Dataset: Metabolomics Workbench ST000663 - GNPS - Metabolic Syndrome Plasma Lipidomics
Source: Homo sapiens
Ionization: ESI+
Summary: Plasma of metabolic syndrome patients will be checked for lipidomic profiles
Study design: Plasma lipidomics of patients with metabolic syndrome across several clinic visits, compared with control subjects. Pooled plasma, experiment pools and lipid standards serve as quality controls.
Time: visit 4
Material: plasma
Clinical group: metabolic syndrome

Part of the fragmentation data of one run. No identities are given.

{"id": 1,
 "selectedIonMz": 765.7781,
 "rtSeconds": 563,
 "mz_values": [580.540, 765.769, 102.128, 467.401, 88.115, 490.407, 689.599, 678.672, 748.616, 468.404, 491.420, 660.695, 184.076, 524.477, 466.384, 748.679, 730.638, 493.423],
 "intensity_values": [100, 60, 21, 16, 15, 14, 14, 13, 11, 8, 7, 7, 6, 6, 6, 5, 5, 4]}

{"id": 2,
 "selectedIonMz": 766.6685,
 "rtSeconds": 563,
 "mz_values": [766.669, 619.504, 88.111, 581.544, 184.074, 690.573, 102.129, 369.353, 580.527],
 "intensity_values": [100, 18, 18, 14, 11, 7, 6, 5, 5]}

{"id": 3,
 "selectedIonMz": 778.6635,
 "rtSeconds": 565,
 "mz_values": [743.619, 778.660, 491.338, 761.639, 221.047, 473.327, 489.329, 237.043, 731.595, 507.346, 209.010, 253.037, 776.183, 479.314, 239.063, 495.301, 297.069, 193.018],
 "intensity_values": [100, 95, 18, 15, 14, 13, 9, 9, 8, 7, 4, 4, 4, 4, 3, 3, 3, 2]}

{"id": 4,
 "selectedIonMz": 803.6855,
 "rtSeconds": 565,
 "mz_values": [413.265, 803.684, 785.576, 301.140, 743.487, 184.070, 59.063],
 "intensity_values": [100, 40, 6, 4, 3, 2, 2]}

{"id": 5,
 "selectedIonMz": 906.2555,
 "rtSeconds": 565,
 "mz_values": [906.257, 429.088, 355.070, 341.018, 281.052, 221.085, 503.114, 295.106, 577.130, 889.214, 563.091, 651.153, 575.504, 266.994, 475.003, 359.026, 239.092, 601.502],
 "intensity_values": [100, 15, 13, 4, 3, 3, 2, 2, 1, 1, 1, 1, 1, 1, 1, 1, 1, 1]}

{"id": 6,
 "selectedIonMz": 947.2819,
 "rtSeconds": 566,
 "mz_values": [947.276, 601.513, 59.064, 692.718, 88.112],
 "intensity_values": [100, 6, 4, 3, 1]}

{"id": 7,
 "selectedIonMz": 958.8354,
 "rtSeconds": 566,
 "mz_values": [958.841, 647.501, 941.715, 88.114, 613.479, 623.498, 649.520, 623.522, 637.482, 898.712, 923.712, 575.529, 649.550, 645.485, 337.268, 379.294, 898.533],
 "intensity_values": [100, 49, 16, 6, 6, 3, 3, 3, 3, 2, 2, 1, 1, 1, 1, 1, 1]}

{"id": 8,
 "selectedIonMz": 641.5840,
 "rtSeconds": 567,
 "mz_values": [369.352, 250.178],
 "intensity_values": [100, 3]}

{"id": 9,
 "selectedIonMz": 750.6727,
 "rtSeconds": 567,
 "mz_values": [750.672, 88.114, 453.395, 491.410, 575.504, 561.491, 477.394, 505.424, 451.379, 343.150, 479.410, 733.632, 589.522, 732.717, 547.477, 465.395, 533.457],
 "intensity_values": [100, 20, 4, 3, 2, 2, 2, 1, 1, 1, 1, 1, 1, 1, 1, 1, 1]}

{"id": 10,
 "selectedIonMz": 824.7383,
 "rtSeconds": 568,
 "mz_values": [824.732, 806.743, 764.560, 264.273, 601.518, 537.492, 502.509, 764.523, 551.486, 520.510, 502.491, 184.075, 806.590, 620.507, 807.700, 807.652, 479.409, 789.653],
 "intensity_values": [100, 57, 18, 13, 11, 10, 8, 8, 8, 6, 6, 6, 5, 4, 4, 4, 4, 4]}

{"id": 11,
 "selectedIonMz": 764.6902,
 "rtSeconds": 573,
 "mz_values": [579.535, 547.473, 575.504, 465.390, 467.407, 519.440, 493.422, 491.408, 102.129, 603.536, 521.447, 747.651, 521.462, 184.071, 263.240, 549.481, 121.101, 429.036],
 "intensity_values": [100, 86, 63, 62, 60, 59, 57, 30, 28, 25, 17, 11, 9, 6, 4, 4, 4, 3]}

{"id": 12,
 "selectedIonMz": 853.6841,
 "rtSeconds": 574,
 "mz_values": [853.681, 836.697, 598.478, 59.061, 596.461, 793.583, 184.073, 555.445, 533.448, 802.624, 59.069, 818.723, 733.503, 434.706, 766.569, 190.173, 598.513, 597.484],
 "intensity_values": [100, 11, 8, 7, 4, 4, 3, 3, 3, 3, 2, 2, 2, 1, 1, 1, 1, 1]}

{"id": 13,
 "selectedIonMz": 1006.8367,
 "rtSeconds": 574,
 "mz_values": [1006.849, 971.764, 369.346, 989.826, 989.672, 989.738, 970.554, 88.113],
 "intensity_values": [100, 30, 7, 7, 4, 4, 4, 3]}

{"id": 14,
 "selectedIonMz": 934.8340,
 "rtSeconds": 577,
 "mz_values": [623.502, 625.519, 917.720, 613.482, 647.503, 337.272, 339.293, 621.490, 615.498, 88.112, 898.738, 899.693, 693.352, 635.479, 269.228, 599.499, 637.479, 874.592],
 "intensity_values": [100, 48, 33, 10, 8, 8, 8, 7, 7, 5, 4, 4, 4, 3, 3, 3, 3, 3]}

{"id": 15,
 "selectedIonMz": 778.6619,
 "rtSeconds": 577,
 "mz_values": [743.619, 778.660, 761.632, 491.339, 473.332, 221.048, 237.042, 760.746, 507.337, 760.647, 731.574, 479.307, 253.037, 761.671, 489.328, 725.623, 461.289, 725.592],
 "intensity_values": [100, 91, 24, 19, 13, 11, 11, 8, 7, 7, 6, 6, 5, 4, 4, 4, 4, 4]}

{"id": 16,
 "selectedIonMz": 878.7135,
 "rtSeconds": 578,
 "mz_values": [597.492, 184.074, 796.651, 591.499, 861.781, 579.484, 559.480, 860.788, 861.688, 619.464, 599.500, 545.446, 633.468, 583.478],
 "intensity_values": [100, 44, 33, 32, 28, 23, 22, 21, 21, 18, 17, 17, 12, 6]}

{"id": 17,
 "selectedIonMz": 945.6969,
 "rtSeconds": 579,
 "mz_values": [945.702, 329.148],
 "intensity_values": [100, 1]}

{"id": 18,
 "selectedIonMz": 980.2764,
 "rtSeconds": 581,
 "mz_values": [980.277, 429.088, 503.108, 355.070, 281.050, 341.019, 221.085, 963.729, 415.039, 299.063, 295.103, 963.243, 369.120, 359.030, 207.034],
 "intensity_values": [100, 11, 10, 7, 6, 3, 3, 2, 2, 2, 2, 1, 1, 1, 1]}

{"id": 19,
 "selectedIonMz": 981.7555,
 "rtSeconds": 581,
 "mz_values": [964.729, 981.759, 656.498, 291.232, 655.493, 292.236, 963.726, 429.088],
 "intensity_values": [100, 23, 9, 7, 4, 3, 3, 2]}

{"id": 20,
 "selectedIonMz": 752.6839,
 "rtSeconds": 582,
 "mz_values": [453.393, 88.113, 563.502, 479.413, 493.419, 507.439, 577.517, 481.418, 509.452, 467.406, 535.471, 495.442, 493.446, 549.481, 577.542, 521.471, 523.462, 361.279],
 "intensity_values": [100, 71, 70, 63, 48, 42, 38, 32, 28, 27, 23, 22, 15, 15, 12, 10, 8, 8]}

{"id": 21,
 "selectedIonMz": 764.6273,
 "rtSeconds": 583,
 "mz_values": [577.518, 491.407, 465.391, 579.531, 549.486, 467.407, 519.444, 521.453, 523.468, 463.380, 747.652, 575.497, 603.524, 547.467, 166.085, 691.427, 605.551, 519.469],
 "intensity_values": [100, 56, 48, 37, 19, 18, 12, 10, 10, 10, 9, 7, 6, 6, 6, 6, 5, 5]}

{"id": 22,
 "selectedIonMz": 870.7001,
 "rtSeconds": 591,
 "mz_values": [573.480, 853.715, 572.474, 575.491, 599.494, 574.489, 598.489, 571.470, 601.506, 600.503, 597.484, 835.706, 596.476, 570.463, 261.223, 852.709, 263.233, 569.453],
 "intensity_values": [100, 96, 69, 67, 65, 64, 47, 34, 28, 28, 26, 12, 10, 5, 5, 5, 4, 4]}

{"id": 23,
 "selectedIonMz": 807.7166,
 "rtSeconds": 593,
 "mz_values": [807.712, 495.446, 59.064, 519.433, 603.527, 184.071, 575.517, 547.495, 510.450, 547.461, 748.558, 495.420, 549.479, 534.458, 493.439, 772.637, 575.505, 237.042],
 "intensity_values": [100, 10, 10, 7, 6, 6, 6, 6, 5, 4, 4, 4, 3, 3, 3, 2, 2, 2]}

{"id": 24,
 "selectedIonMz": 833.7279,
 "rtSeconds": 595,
 "mz_values": [833.733, 601.514, 521.454, 59.063, 573.489, 519.435, 575.499, 547.470, 773.597, 815.685, 519.462, 535.472, 573.470, 545.464, 602.502, 601.548, 746.569, 184.073],
 "intensity_values": [100, 13, 13, 12, 7, 6, 6, 5, 4, 4, 4, 3, 3, 2, 1, 1, 1, 1]}

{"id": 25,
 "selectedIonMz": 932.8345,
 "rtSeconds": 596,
 "mz_values": [899.714, 599.504, 635.497, 915.731, 619.475, 88.113, 915.861, 897.727, 337.273, 623.521, 299.240, 633.512, 874.671, 649.518, 633.479, 597.466, 597.491, 585.507],
 "intensity_values": [100, 72, 55, 30, 12, 12, 11, 10, 10, 8, 7, 6, 5, 5, 5, 4, 4, 4]}

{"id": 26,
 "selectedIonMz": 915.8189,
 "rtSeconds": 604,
 "mz_values": [604.537, 603.533, 898.754, 602.520, 88.113, 616.500, 601.518, 615.498],
 "intensity_values": [100, 50, 27, 5, 5, 5, 3, 3]}

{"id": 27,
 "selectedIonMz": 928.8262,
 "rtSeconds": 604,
 "mz_values": [928.825, 102.128, 911.725, 88.114, 831.538, 604.538, 863.587, 601.501, 602.508, 893.647, 849.512, 603.533, 817.511, 593.251, 603.561, 910.854, 910.877, 599.497],
 "intensity_values": [100, 21, 12, 5, 3, 3, 2, 2, 2, 2, 2, 2, 1, 1, 1, 1, 1, 1]}

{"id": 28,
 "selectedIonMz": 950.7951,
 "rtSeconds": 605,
 "mz_values": [950.790, 88.113, 829.713, 879.732, 493.389, 603.527, 933.761, 601.505, 830.711, 774.648, 694.490, 932.850, 633.581, 915.820, 933.828, 631.548, 947.718, 915.836],
 "intensity_values": [100, 14, 9, 3, 3, 3, 2, 2, 1, 1, 1, 1, 1, 1, 1, 1, 1, 1]}

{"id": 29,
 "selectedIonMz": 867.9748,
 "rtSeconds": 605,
 "mz_values": [578.528, 580.524, 579.519, 780.540, 88.114, 807.659, 570.569, 551.501, 597.495, 579.565, 850.715, 850.748, 579.540],
 "intensity_values": [100, 89, 76, 71, 61, 55, 42, 30, 23, 23, 19, 19, 8]}

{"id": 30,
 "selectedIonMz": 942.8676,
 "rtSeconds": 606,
 "mz_values": [88.114, 102.129, 89.116, 925.763, 631.564, 603.531, 604.535, 883.775, 925.838, 602.526, 661.436, 669.450, 630.567, 645.435, 925.791],
 "intensity_values": [100, 35, 13, 10, 10, 8, 6, 6, 6, 6, 6, 5, 4, 3, 3]}

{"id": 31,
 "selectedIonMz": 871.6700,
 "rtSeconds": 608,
 "mz_values": [576.507, 598.491, 574.491, 854.729, 575.503, 573.487, 597.487, 600.507, 550.491, 572.474, 599.504, 578.521, 549.488, 571.472, 602.522, 836.721, 577.519, 261.222],
 "intensity_values": [100, 77, 75, 70, 56, 48, 42, 30, 21, 19, 15, 14, 13, 11, 11, 8, 8, 6]}

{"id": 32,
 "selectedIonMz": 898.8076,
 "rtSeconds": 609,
 "mz_values": [601.512, 881.750, 600.507, 599.499, 603.526, 602.523, 598.491, 597.488, 863.738, 625.511, 576.508, 577.509, 895.894, 575.497, 624.504, 880.743, 262.224, 261.222],
 "intensity_values": [100, 94, 81, 72, 60, 53, 46, 14, 11, 7, 6, 6, 5, 5, 4, 4, 4, 4]}

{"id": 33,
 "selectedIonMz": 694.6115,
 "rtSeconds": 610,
 "mz_values": [579.536, 694.608, 677.583, 457.367, 265.253, 417.340, 153.090],
 "intensity_values": [100, 28, 7, 4, 3, 3, 3]}

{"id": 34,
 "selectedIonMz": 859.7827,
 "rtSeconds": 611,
 "mz_values": [562.490, 602.519, 600.504, 561.486, 842.724, 601.519, 560.471, 599.500, 564.505, 559.470, 563.503, 586.488, 574.494, 578.520, 585.487, 824.716, 576.501, 841.809],
 "intensity_values": [100, 73, 63, 62, 52, 42, 37, 30, 30, 24, 18, 16, 15, 10, 9, 9, 9, 8]}

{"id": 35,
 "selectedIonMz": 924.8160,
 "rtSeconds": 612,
 "mz_values": [907.762, 429.372, 627.525, 602.520, 603.524, 626.520, 651.524, 625.508, 577.507, 576.505, 601.513, 650.518, 445.367, 624.505, 575.501, 600.503, 629.541, 889.745],
 "intensity_values": [100, 82, 56, 55, 50, 49, 35, 35, 31, 31, 25, 24, 20, 18, 13, 13, 7, 7]}

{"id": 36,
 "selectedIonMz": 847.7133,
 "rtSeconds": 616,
 "mz_values": [574.491, 550.492, 576.507, 573.487, 549.488, 602.522, 548.474, 552.507, 575.503, 830.731, 547.470, 551.503, 601.518, 578.520, 812.718, 604.538, 577.519, 313.272],
 "intensity_values": [100, 72, 60, 51, 42, 40, 40, 34, 29, 26, 24, 19, 16, 11, 6, 6, 6, 4]}

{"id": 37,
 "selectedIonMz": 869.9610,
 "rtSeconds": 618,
 "mz_values": [782.568, 572.582, 184.071, 782.530, 250.253, 855.728, 572.547, 88.111, 570.542, 572.451],
 "intensity_values": [100, 47, 19, 12, 11, 9, 5, 5, 4, 3]}

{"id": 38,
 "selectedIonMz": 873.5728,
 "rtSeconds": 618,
 "mz_values": [575.503, 576.507, 600.507, 599.503, 856.746, 574.491, 573.488, 577.518, 578.522, 602.521, 601.518, 855.743, 838.738, 263.238, 261.222, 313.274, 870.976, 337.274],
 "intensity_values": [100, 94, 76, 75, 41, 31, 30, 28, 27, 15, 14, 14, 5, 5, 4, 3, 3, 2]}

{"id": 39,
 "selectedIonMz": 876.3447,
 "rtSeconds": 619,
 "mz_values": [577.509, 578.513, 576.503, 602.514, 601.510, 858.754, 575.499, 600.504, 579.521, 580.533, 604.529, 574.491, 599.506, 840.749, 603.527, 573.485, 605.541, 262.226],
 "intensity_values": [100, 95, 86, 74, 66, 57, 45, 39, 29, 19, 12, 12, 11, 9, 9, 4, 4, 4]}

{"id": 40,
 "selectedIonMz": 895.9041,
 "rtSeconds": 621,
 "mz_values": [88.114, 578.520, 89.116, 808.585, 598.592, 860.685, 596.572, 878.780, 579.514, 549.479, 860.717, 830.666, 607.549, 848.656, 794.602, 808.558, 608.561, 579.538],
 "intensity_values": [100, 37, 33, 22, 19, 19, 19, 16, 16, 14, 14, 13, 13, 12, 12, 11, 11, 10]}

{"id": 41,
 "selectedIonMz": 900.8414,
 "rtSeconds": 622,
 "mz_values": [601.512, 603.526, 883.765, 602.522, 600.506, 605.540, 604.537, 599.500, 627.526, 577.512, 578.521, 579.523, 626.520, 576.506, 865.752, 598.491, 575.502, 897.892],
 "intensity_values": [100, 98, 96, 80, 71, 41, 37, 32, 28, 24, 23, 22, 20, 17, 13, 11, 7, 6]}

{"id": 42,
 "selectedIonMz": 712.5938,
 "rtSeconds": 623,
 "mz_values": [369.354, 367.335, 233.228, 147.119, 135.116, 259.254, 271.242, 247.246, 243.212, 189.166],
 "intensity_values": [100, 11, 5, 4, 4, 4, 3, 3, 3, 3]}

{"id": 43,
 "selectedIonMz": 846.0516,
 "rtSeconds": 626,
 "mz_values": [758.567, 546.560, 828.826, 828.693, 548.580, 184.074, 600.603, 252.271, 548.466, 744.594],
 "intensity_values": [100, 22, 19, 14, 13, 11, 5, 4, 3, 2]}

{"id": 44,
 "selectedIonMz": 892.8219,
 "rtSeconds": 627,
 "mz_values": [892.818, 577.514, 857.706, 88.113, 845.660, 579.525, 827.659, 323.096, 875.754, 875.888, 575.386, 857.756, 875.705, 593.380, 875.850, 605.559, 845.708, 815.683],
 "intensity_values": [100, 28, 18, 16, 8, 7, 7, 7, 6, 6, 6, 5, 5, 5, 5, 4, 4, 4]}

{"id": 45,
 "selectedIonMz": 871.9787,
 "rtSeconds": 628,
 "mz_values": [784.577, 572.573, 572.605, 854.810, 574.591, 184.074, 598.600, 574.469, 250.254, 574.490, 252.277, 601.520, 600.503, 252.266],
 "intensity_values": [100, 73, 41, 38, 25, 22, 17, 12, 11, 8, 5, 4, 4, 4]}

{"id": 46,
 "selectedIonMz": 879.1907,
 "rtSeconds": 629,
 "mz_values": [579.521, 578.514, 604.528, 580.527, 605.530, 577.509, 603.522, 581.534, 602.521, 576.502, 861.769, 606.543, 607.547, 263.233, 601.517, 575.509, 314.274, 843.775],
 "intensity_values": [100, 99, 95, 83, 78, 72, 61, 43, 25, 24, 23, 6, 4, 4, 4, 4, 3, 3]}

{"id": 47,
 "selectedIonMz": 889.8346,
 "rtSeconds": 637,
 "mz_values": [590.521, 592.536, 602.521, 589.519, 591.536, 601.520, 871.869, 872.772, 616.536, 576.508, 604.534, 575.502, 603.536, 615.531, 588.505, 578.523, 618.550, 615.627],
 "intensity_values": [100, 88, 86, 49, 44, 44, 23, 21, 19, 17, 17, 8, 8, 8, 6, 6, 4, 4]}

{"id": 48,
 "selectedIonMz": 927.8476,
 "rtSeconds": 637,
 "mz_values": [606.552, 605.548, 628.537, 910.790, 626.521, 627.535, 625.517, 604.539, 287.237, 654.554, 341.305, 339.291, 203.180, 269.226, 603.533, 578.519, 288.241, 577.520],
 "intensity_values": [100, 61, 45, 41, 38, 21, 18, 13, 12, 9, 8, 8, 7, 7, 7, 6, 6, 4]}

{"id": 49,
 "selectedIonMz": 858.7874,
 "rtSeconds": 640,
 "mz_values": [561.524, 563.536, 841.771, 585.517, 587.536, 559.506, 763.516, 600.498, 841.736, 573.482, 599.497, 601.499, 599.521, 585.571, 585.553, 855.710, 561.483],
 "intensity_values": [100, 33, 20, 19, 15, 15, 14, 10, 10, 5, 5, 3, 3, 3, 3, 2, 2]}

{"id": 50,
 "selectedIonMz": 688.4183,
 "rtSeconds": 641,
 "mz_values": [369.349, 433.085, 147.115, 369.378, 287.291, 402.970, 247.237, 219.207, 175.148],
 "intensity_values": [100, 33, 11, 10, 10, 4, 3, 3, 2]}

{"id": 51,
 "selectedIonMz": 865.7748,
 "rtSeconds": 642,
 "mz_values": [592.535, 566.520, 578.521, 565.517, 591.534, 577.518, 564.503, 606.553, 563.501, 605.545, 580.535, 265.251, 848.783],
 "intensity_values": [100, 88, 70, 50, 38, 38, 11, 10, 8, 5, 3, 2, 2]}

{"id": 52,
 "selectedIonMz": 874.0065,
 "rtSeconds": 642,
 "mz_values": [576.510, 574.595, 600.511, 786.598, 856.740, 856.811, 599.508, 577.511, 575.500, 184.070, 786.613, 591.540, 576.611, 856.848, 574.481, 578.516, 602.536, 575.525],
 "intensity_values": [100, 74, 60, 45, 44, 30, 28, 21, 21, 20, 20, 18, 16, 16, 15, 14, 13, 13]}

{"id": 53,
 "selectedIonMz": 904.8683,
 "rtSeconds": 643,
 "mz_values": [605.541, 604.537, 603.528, 607.557, 602.521, 606.553, 887.797, 601.517, 631.559, 575.503, 630.550, 577.513, 579.528, 901.914, 869.782],
 "intensity_values": [100, 84, 65, 39, 37, 35, 15, 13, 9, 5, 4, 3, 2, 2, 2]}

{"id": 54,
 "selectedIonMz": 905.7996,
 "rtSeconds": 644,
 "mz_values": [605.540, 604.533, 606.546, 603.526, 607.557, 608.565, 602.521, 632.561, 576.505, 888.802, 575.506, 631.561, 601.517, 266.255, 870.810],
 "intensity_values": [100, 88, 83, 56, 47, 47, 24, 22, 19, 14, 13, 12, 6, 4, 3]}

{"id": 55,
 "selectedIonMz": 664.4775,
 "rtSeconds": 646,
 "mz_values": [608.390, 369.347, 647.541, 482.360, 222.891, 227.177, 222.787, 552.327, 227.168],
 "intensity_values": [100, 86, 62, 36, 24, 18, 18, 10, 6]}

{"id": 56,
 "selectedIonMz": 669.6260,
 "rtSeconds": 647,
 "mz_values": [371.359, 370.354, 669.626, 372.361, 369.352, 147.117, 162.135, 161.133, 244.213, 148.119],
 "intensity_values": [100, 91, 51, 42, 25, 3, 3, 2, 2, 2]}

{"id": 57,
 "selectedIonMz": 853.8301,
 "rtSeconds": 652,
 "mz_values": [580.536, 552.505, 579.533, 551.501],
 "intensity_values": [100, 51, 47, 30]}

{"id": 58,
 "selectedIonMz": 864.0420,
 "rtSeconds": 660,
 "mz_values": [564.540, 590.556, 563.537, 589.554, 846.793, 578.520, 577.515, 566.557, 604.536, 565.554, 562.521, 603.531, 592.572, 576.497, 561.521],
 "intensity_values": [100, 81, 51, 35, 21, 17, 10, 10, 6, 5, 3, 3, 3, 2, 2]}

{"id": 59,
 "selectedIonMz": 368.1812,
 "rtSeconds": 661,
 "mz_values": [147.116, 135.116, 161.134, 253.978, 121.105, 149.136, 281.104, 203.179, 109.114, 308.001, 201.165],
 "intensity_values": [100, 82, 60, 56, 52, 50, 40, 34, 25, 21, 17]}

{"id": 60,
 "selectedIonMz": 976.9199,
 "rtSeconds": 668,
 "mz_values": [976.919, 88.114, 937.805, 843.734, 369.347, 676.623, 677.646, 623.525, 338.281, 679.562, 674.633, 653.572, 605.553, 941.603, 631.619, 703.643],
 "intensity_values": [100, 10, 3, 2, 1, 1, 1, 1, 1, 1, 1, 1, 1, 1, 1, 1]}
